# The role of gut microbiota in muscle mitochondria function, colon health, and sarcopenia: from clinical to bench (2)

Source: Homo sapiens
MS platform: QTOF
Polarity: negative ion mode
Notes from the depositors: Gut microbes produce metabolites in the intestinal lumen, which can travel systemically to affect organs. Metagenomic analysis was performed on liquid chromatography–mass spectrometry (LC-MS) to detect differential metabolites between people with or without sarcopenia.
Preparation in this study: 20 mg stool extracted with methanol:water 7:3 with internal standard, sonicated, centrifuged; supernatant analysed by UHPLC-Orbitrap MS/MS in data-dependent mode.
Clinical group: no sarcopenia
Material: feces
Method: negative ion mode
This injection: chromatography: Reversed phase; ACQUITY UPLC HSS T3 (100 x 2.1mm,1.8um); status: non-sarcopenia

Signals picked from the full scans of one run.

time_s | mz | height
374 | 255.759 | 2.7e2
374 | 393.267 | 7.2e2
374 | 249.015 | 5.8e2
374 | 159.045 | 4.7e2
375 | 495.213 | 9.5e2
375 | 620.078 | 6.9e2
375 | 622.075 | 6.7e2
375 | 177.845 | 3.1e2
375 | 429.194 | 4.0e2
375 | 467.300 | 4.0e2
376 | 141.128 | 8.8e2
376 | 119.947 | 4.9e2
376 | 371.189 | 4.8e2
377 | 457.222 | 9.0e2
377 | 520.217 | 3.2e2
377 | 215.165 | 3.2e2
377 | 143.991 | 2.5e2
378 | 671.205 | 8.1e2
378 | 658.214 | 6.5e2
378 | 257.175 | 4.8e2
378 | 413.165 | 4.5e2
378 | 618.223 | 5.7e2
378 | 698.102 | 5.4e2
378 | 571.222 | 5.3e2
378 | 700.101 | 4.4e2
378 | 469.192 | 4.2e2
378 | 255.159 | 3.3e2
378 | 153.869 | 3.0e2
379 | 589.233 | 1.3e3
379 | 427.179 | 1.1e3
379 | 468.259 | 9.0e2
379 | 439.269 | 3.8e2
380 | 329.232 | 3.8e2
381 | 463.223 | 5.7e2
381 | 487.265 | 5.6e2
381 | 566.104 | 5.6e2
381 | 467.209 | 4.2e2
381 | 811.533 | 1.1e3
381 | 539.313 | 9.0e2
381 | 490.240 | 5.4e2
